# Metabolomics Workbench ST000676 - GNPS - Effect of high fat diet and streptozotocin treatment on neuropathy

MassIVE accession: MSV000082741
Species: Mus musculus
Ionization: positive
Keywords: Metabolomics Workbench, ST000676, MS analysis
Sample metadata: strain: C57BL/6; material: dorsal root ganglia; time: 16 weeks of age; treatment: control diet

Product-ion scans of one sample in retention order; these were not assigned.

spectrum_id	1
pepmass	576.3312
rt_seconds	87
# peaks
88.114=29
149.022=5
205.085=8
279.155=5
280.157=6
280.264=6
298.285=6
435.241=7
455.172=5
479.387=32
496.422=57
516.230=5
518.330=12
576.328=100

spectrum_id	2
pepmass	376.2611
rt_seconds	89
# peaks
209.131=3
256.960=2
275.175=2
292.198=4
292.214=2
293.191=3
302.182=10
317.177=4
341.267=12
341.305=7
358.264=2
359.298=2
359.323=3
376.259=100

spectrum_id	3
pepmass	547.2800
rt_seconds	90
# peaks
59.062=9
89.060=1
119.086=3
177.112=3
184.074=13
185.074=4
247.204=3
291.230=5
292.236=4
403.235=2
404.232=4
529.340=11
530.379=34
547.283=100

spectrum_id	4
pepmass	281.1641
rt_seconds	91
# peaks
121.030=3
122.032=3
123.029=3
149.024=59
150.026=69
151.028=100
205.082=6
206.091=8
207.091=17
245.232=3
263.238=3
281.165=26

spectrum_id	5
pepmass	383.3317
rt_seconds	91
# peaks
107.048=1
149.061=1
171.122=2
219.134=1
225.159=1
261.148=3
277.158=3
279.172=1
295.167=1
301.143=35
323.158=2
365.257=1
366.379=2
383.332=100

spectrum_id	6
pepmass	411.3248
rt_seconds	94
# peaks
59.062=100
88.113=14
133.141=19
135.081=22
149.058=51
219.139=14
289.179=13
327.195=14
351.197=24
351.222=67
393.236=31
393.349=24
393.388=17
394.236=19

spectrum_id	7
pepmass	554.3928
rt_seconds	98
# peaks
104.106=3
184.073=11
478.331=9
496.340=100
554.396=15

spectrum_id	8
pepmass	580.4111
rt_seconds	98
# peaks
184.073=33
301.139=23
302.143=20
399.325=3
504.354=4
522.352=100
580.416=19

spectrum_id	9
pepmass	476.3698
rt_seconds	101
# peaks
85.029=2
308.123=2
313.269=4
415.221=6
418.357=3
420.246=3
433.235=24
441.315=3
441.356=1
441.389=1
458.251=1
459.254=1
459.278=3
476.374=100

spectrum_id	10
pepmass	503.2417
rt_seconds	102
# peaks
105.070=15
119.084=12
119.092=10
120.971=11
164.011=13
225.044=6
339.290=7
340.295=45
383.198=22
459.262=9
460.246=48
460.263=45
485.353=13
503.240=100

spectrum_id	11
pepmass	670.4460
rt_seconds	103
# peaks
184.075=9
282.280=2
367.290=2
463.215=4
478.347=10
496.341=100
610.207=3
610.367=4
653.334=2
653.370=18
653.408=2
670.454=98

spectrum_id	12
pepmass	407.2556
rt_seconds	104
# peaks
59.062=5
121.022=5
129.049=1
129.101=18
155.010=11
187.109=3
323.121=4
323.137=6
347.193=2
389.350=8
407.261=100

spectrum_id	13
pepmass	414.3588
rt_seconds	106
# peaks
59.063=1
59.068=1
85.030=5
88.114=3
102.130=3
149.062=1
271.153=1
301.141=1
355.287=8
379.335=3
397.225=2
397.249=3
397.308=4
414.356=100

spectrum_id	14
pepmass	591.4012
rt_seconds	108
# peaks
59.064=4
301.147=5
328.302=4
367.290=8
494.397=3
494.413=5
511.435=12
530.138=4
530.155=3
533.347=58
547.203=3
573.425=4
574.401=3
591.395=100

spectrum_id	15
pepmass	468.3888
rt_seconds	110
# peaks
57.073=3
88.113=2
89.058=3
133.084=4
177.101=2
213.223=7
257.248=6
283.172=13
283.190=6
327.289=16
348.182=2
415.316=6
451.358=49
468.384=100

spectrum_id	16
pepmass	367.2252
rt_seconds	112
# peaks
88.113=100
89.116=37
121.100=13
123.119=14
124.998=9
135.080=14
149.060=21
149.133=7
184.074=32
203.144=20
267.237=7
309.142=9
349.216=9
349.316=11

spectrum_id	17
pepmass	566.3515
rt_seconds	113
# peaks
59.063=8
184.071=4
205.087=2
288.155=2
367.281=31
367.298=12
472.190=4
508.285=6
508.310=22
508.343=2
531.336=1
533.223=2
548.318=2
566.356=100

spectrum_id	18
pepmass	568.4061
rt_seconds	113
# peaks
184.073=13
492.340=7
510.356=100
568.409=15

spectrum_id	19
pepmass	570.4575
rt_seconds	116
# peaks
104.107=2
133.086=3
184.073=6
185.077=3
371.228=15
494.347=4
511.279=6
511.359=16
512.359=100
540.318=3
553.433=5
570.453=77

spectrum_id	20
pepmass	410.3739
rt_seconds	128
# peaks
59.063=21
88.113=2
123.118=1
132.138=5
149.023=2
352.323=3
369.212=3
375.323=1
392.369=1
392.399=1
393.248=2
393.286=4
393.336=1
410.374=100

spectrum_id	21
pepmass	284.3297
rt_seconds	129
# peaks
60.083=1
71.088=1
114.962=1
149.028=2
158.151=1
183.115=2
198.222=1
199.962=2
239.144=1
239.233=4
242.251=1
254.188=1
266.255=1
284.330=100

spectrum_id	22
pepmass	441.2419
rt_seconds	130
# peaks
59.063=4
88.111=1
123.119=2
136.929=2
284.236=1
339.248=1
354.334=1
383.300=1
405.353=1
406.285=1
406.322=3
424.335=4
424.365=1
441.240=100

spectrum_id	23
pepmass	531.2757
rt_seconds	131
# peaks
117.072=1
119.085=25
133.063=5
145.101=1
235.145=2
243.104=1
263.126=5
307.115=2
397.207=5
411.184=5
472.281=5
529.554=1
529.578=1
531.274=100

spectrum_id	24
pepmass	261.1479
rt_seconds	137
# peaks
98.976=100
99.978=19
135.078=18
140.002=26
141.003=33
158.998=37
159.036=35
159.998=38
160.008=28
178.058=18
201.063=59
219.134=42
220.066=19
226.188=36

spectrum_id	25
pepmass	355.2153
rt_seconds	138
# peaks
149.025=2
282.280=3
295.195=100
296.199=4
337.281=2
337.304=3
337.325=3
338.273=2
338.322=2
338.343=4
355.220=25

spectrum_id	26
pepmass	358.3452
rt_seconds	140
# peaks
59.063=14
152.068=2
229.038=4
247.056=2
256.966=13
313.142=2
322.333=2
323.291=5
340.315=3
340.359=4
341.094=100
341.238=5
341.267=2

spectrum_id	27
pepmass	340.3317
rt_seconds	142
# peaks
59.063=56
81.074=2
97.103=2
121.103=2
231.215=4
282.280=65
298.282=3
305.293=2
322.270=4
322.347=5
323.210=3
323.264=3
323.298=6
340.335=100

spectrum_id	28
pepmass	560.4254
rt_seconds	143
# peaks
97.105=2
282.280=100
282.317=57
419.319=48
499.162=3

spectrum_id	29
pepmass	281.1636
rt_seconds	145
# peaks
93.032=3
121.028=4
122.031=4
123.034=3
149.022=64
150.026=90
151.028=100
205.086=3
206.091=7
207.090=19
281.166=24

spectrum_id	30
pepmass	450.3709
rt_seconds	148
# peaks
59.063=100
60.066=12
60.083=9
88.112=4
149.019=3
390.160=4
390.244=4
391.284=43
392.208=3
397.313=5
415.329=2
433.150=5
433.292=10
433.336=5

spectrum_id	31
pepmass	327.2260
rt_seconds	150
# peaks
62.063=3
98.986=5
152.065=3
174.993=2
228.094=3
251.000=4
251.045=2
282.281=4
292.298=5
309.297=2
309.332=3
310.281=2
310.311=3
327.228=100

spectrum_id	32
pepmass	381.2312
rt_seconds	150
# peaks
102.127=3
103.131=3
135.114=2
271.244=3
289.249=4
321.213=100
322.207=3
363.328=3
381.230=14

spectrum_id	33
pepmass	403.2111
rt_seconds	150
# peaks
59.066=3
123.118=2
211.098=1
255.109=1
302.159=3
321.202=21
321.229=2
343.179=2
343.196=6
343.212=5
362.248=3
367.333=8
385.319=3
403.216=100

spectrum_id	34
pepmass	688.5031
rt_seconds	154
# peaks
227.125=7
280.171=5
298.311=12
298.348=6
391.288=5
392.285=11
393.277=4
393.293=10
397.220=20
415.230=19
483.365=23
653.467=36
671.494=6
688.506=100

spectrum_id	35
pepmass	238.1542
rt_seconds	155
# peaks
59.051=14
84.082=100
112.056=12
154.060=29
154.092=15
196.149=66
196.915=17
221.151=35

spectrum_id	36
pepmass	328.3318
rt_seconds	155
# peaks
59.063=94
270.278=13
280.294=3
292.300=3
310.312=40
311.180=3
311.297=6
328.331=100

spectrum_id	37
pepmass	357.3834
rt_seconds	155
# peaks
88.113=100
270.277=18
298.276=2
339.286=2
339.375=9
340.328=4
357.384=47

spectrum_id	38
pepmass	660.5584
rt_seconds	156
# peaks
270.279=100
391.280=5
660.564=18

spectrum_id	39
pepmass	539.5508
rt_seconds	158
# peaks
184.072=6
270.280=100
364.328=2
391.337=3
398.333=2
479.203=3
495.314=3
503.414=4
503.462=88
539.548=25

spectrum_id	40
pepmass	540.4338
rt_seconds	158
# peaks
235.101=3
251.197=2
253.105=6
270.280=27
271.285=23
363.321=3
389.337=2
391.336=3
480.213=2
502.461=100
504.472=17
523.395=11

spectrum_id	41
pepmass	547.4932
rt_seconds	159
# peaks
88.114=7
268.299=10
269.204=4
269.304=16
269.330=1
292.207=12
307.116=2
460.391=60
487.231=3
511.378=3
530.383=1
547.496=100

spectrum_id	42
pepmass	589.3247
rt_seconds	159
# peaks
59.064=100
140.143=8
446.345=14
459.308=29
529.187=23
529.268=23
544.931=16
545.216=24

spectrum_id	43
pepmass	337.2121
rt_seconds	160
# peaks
59.064=100
109.098=2
236.135=3
279.092=4
302.298=3
320.280=3
337.215=72

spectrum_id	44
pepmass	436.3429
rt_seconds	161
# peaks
124.998=1
149.023=29
167.035=7
261.150=2
279.158=6
377.113=3
391.282=35
401.337=5
418.344=2
418.386=2
419.248=2
419.300=2
419.374=8
436.345=100

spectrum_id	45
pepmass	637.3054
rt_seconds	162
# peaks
337.028=4
393.094=5
443.210=2
469.111=3
525.166=1
525.188=9
581.235=45
581.262=9
628.897=2
637.301=100

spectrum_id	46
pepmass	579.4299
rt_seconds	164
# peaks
301.140=100
570.912=4
579.423=17

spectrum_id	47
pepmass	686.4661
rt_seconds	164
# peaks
149.023=26
167.036=4
205.082=6
279.161=31
296.181=3
296.294=49
296.330=6
391.284=100
651.436=2
669.522=3
686.459=16

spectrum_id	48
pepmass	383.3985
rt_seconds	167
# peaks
81.073=4
88.113=47
157.099=5
247.241=3
261.181=5
296.295=12
301.141=100
323.236=7
324.327=5
337.322=3
365.316=7
365.361=3
366.360=5
383.400=46

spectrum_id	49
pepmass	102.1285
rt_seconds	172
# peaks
57.072=2
58.068=2
60.047=77
60.083=30
74.096=2
102.128=100

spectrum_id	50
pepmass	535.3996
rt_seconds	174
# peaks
256.300=98
257.303=100
526.884=3

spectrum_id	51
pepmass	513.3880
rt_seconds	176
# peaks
59.064=11
89.058=10
133.085=17
240.232=20
256.293=12
256.307=7
257.297=5
265.178=7
295.187=12
495.341=13
496.389=10
504.865=23
504.885=23
513.392=100

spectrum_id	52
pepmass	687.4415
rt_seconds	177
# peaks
149.022=9
165.091=4
279.158=7
280.162=8
291.224=6
296.328=7
297.333=11
391.282=13
392.284=24
607.375=5
615.866=11
627.300=5
678.932=100
687.442=85

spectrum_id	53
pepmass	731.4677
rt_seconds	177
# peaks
121.062=2
165.092=2
209.112=2
291.230=5
317.246=2
521.251=4
658.356=4
659.887=6
697.380=2
714.450=2
714.509=2
722.956=89
723.467=2
731.474=100

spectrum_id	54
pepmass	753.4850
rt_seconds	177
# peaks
147.078=2
247.207=2
256.304=4
291.230=4
335.255=2
736.451=4
744.972=92
745.474=2
751.061=2
753.486=100

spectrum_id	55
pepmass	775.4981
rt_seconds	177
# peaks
133.083=1
256.294=3
291.238=4
385.220=8
546.817=5
703.926=4
715.365=6
741.433=2
766.981=63
767.007=35
767.487=3
775.489=100

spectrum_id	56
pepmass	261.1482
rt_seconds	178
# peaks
59.066=5
67.060=7
98.975=100
99.979=33
140.006=24
141.005=21
158.995=21
159.034=27
160.001=22
160.037=5
191.170=11
201.028=14
201.055=11
244.153=6

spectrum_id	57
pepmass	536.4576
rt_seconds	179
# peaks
256.300=70
257.303=100
258.307=59
281.048=3
395.300=2
475.256=5
536.459=35

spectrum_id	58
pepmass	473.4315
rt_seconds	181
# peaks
59.063=9
88.074=2
88.113=67
256.304=3
257.312=2
301.149=8
413.268=24
413.312=1
415.259=2
473.430=100

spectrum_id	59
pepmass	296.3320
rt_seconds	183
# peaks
121.029=3
149.023=100
205.085=17
279.158=21
296.331=35

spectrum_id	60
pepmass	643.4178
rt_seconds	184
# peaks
71.085=4
85.100=4
247.216=4
256.304=5
257.297=4
258.304=3
291.226=7
291.245=3
365.141=4
563.324=3
571.835=10
626.395=3
634.901=100
643.417=86

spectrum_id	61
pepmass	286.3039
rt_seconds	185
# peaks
58.069=3
85.083=1
88.113=2
140.073=1
215.175=1
226.183=2
251.199=7
268.295=2
269.107=1
269.135=3
269.176=1
269.206=10
269.244=4
286.305=100

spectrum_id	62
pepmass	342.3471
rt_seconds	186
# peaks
59.062=21
284.291=3
301.142=100
324.362=16
325.310=9

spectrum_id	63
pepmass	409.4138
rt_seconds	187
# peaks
71.088=4
140.142=5
149.023=97
150.027=50
167.035=13
168.039=7
262.150=4
280.165=11
296.301=5
351.312=8
363.298=4
391.354=3
392.290=100
409.418=58

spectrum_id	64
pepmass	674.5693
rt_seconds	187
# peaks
149.023=3
256.299=3
283.319=3
284.266=2
284.295=100
329.243=11
330.248=5
367.282=2
391.287=8
527.307=3
639.508=3
674.560=26

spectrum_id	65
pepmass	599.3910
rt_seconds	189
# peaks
57.077=3
121.067=5
220.175=3
220.187=5
247.205=7
291.236=9
301.140=3
345.125=3
527.812=8
539.180=10
582.382=8
590.877=100
591.377=3
599.389=71

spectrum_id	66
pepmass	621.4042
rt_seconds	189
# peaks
71.087=3
125.005=3
247.211=5
291.229=7
343.379=12
351.298=4
527.230=4
549.827=5
550.311=3
561.370=4
597.283=3
612.894=81
613.401=3
621.407=100

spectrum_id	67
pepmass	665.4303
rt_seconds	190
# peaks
125.000=6
165.092=5
184.074=5
291.228=10
302.137=14
308.285=9
321.231=5
321.281=5
335.256=10
367.278=15
545.247=6
593.844=14
656.916=100
656.936=21

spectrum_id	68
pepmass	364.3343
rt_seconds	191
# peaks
57.072=8
99.118=3
149.023=16
150.027=9
248.139=8
253.254=5
254.256=7
255.260=18
323.228=12
327.286=7
329.295=100
346.310=3
347.306=72
364.332=34

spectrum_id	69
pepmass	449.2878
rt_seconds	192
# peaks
59.063=100
104.994=6
315.225=5
367.284=76
389.265=22
449.289=23

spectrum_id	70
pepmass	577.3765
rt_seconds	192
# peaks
71.093=2
121.061=4
124.995=4
169.030=5
247.203=13
280.173=7
298.345=7
299.315=12
505.809=4
519.361=12
541.159=4
541.372=8
568.868=100

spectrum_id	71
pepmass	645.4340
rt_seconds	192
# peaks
301.081=2
301.140=100
367.284=14
471.275=2
645.427=22

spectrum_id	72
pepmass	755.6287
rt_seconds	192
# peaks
59.062=6
59.073=1
329.239=8
365.136=2
365.266=2
391.290=1
410.307=1
411.247=18
411.287=1
413.268=1
737.544=1
755.630=100

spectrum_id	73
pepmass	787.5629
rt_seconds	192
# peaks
309.209=21
383.247=8
401.258=3
443.267=82
635.494=7
653.510=8
667.518=3
727.539=33
787.563=100

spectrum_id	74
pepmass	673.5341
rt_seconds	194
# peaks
282.313=7
283.324=4
329.241=100
367.283=14
389.265=4
613.516=3
673.536=89

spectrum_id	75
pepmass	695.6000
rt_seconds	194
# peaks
350.290=2
350.310=4
350.979=2
351.309=100
580.520=2
580.541=4
635.406=2
677.475=2
686.937=4
695.604=48

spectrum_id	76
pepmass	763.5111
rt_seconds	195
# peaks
309.210=10
383.251=8
401.250=3
419.222=4
635.487=5
653.498=9
653.521=5
686.426=3
690.450=4
690.476=3
703.504=4
727.541=13
727.570=4
763.516=100

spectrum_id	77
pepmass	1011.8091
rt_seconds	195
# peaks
653.529=2
667.518=86
727.538=18
951.730=2
1011.816=100

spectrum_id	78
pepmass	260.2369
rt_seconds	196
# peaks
98.975=43
120.089=2
132.084=3
133.088=7
140.002=12
146.095=3
147.103=3
158.997=14
159.032=13
200.026=6
200.062=6
219.087=2
243.120=2
260.238=100

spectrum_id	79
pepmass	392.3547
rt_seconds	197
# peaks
71.088=3
113.134=2
149.023=100
150.026=48
167.034=14
168.037=7
262.150=2
279.162=4
280.163=9
322.317=3

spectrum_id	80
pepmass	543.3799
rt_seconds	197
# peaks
149.077=9
159.065=2
261.129=3
294.281=6
336.289=12
336.313=2
413.320=100
508.342=7
525.376=64
543.379=40

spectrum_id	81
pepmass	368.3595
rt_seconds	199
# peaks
59.063=15
88.114=46
89.115=24
101.063=7
102.096=7
310.311=61
323.307=12
340.358=10
350.294=7
350.403=21
351.220=13
351.283=7
351.338=18
368.358=100

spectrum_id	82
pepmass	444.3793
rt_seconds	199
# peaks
59.063=49
185.109=2
309.208=3
310.220=5
324.231=2
335.294=1
383.248=1
427.386=3
444.381=100

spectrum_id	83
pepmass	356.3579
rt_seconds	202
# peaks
59.064=5
282.279=2
284.303=3
296.296=2
300.291=3
321.336=3
322.317=3
338.378=100
339.338=44

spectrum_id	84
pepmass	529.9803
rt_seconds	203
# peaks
57.075=1
58.069=2
140.144=8
256.264=26
257.266=2
417.289=2
417.306=1
417.853=3
443.312=1
473.915=15
528.276=1
529.981=100

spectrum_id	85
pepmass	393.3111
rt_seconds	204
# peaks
149.023=45
150.026=43
151.028=26
167.036=7
168.042=7
169.038=3
209.124=3
256.266=3
280.164=3
281.169=9
292.202=3
293.181=3
302.180=6
376.261=100

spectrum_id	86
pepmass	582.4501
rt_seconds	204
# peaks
270.316=100
313.336=3
565.489=4
582.456=49

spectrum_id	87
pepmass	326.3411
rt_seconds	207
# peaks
57.073=4
59.054=3
88.114=5
158.154=2
240.271=2
242.284=5
266.283=2
268.304=3
284.290=13
285.166=13
285.300=74
308.315=4
309.226=5
326.345=100

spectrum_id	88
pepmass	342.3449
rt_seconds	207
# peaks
59.062=11
117.018=2
282.317=6
284.297=22
300.333=3
301.142=100
307.301=3
324.326=9
324.364=11
325.313=4

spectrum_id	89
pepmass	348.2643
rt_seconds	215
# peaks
86.099=10
98.986=20
112.077=9
113.059=23
239.238=15
252.997=12
307.271=7
313.265=38
313.279=52
331.009=11
331.209=8
331.291=48
331.316=11
348.266=100

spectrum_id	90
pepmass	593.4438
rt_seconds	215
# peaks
133.085=2
284.296=5
296.332=100
298.312=10
310.311=3
584.928=10
593.442=46

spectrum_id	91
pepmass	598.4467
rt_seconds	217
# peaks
298.310=8
299.314=17
300.316=20
301.140=100
301.321=5
320.296=5
598.446=25
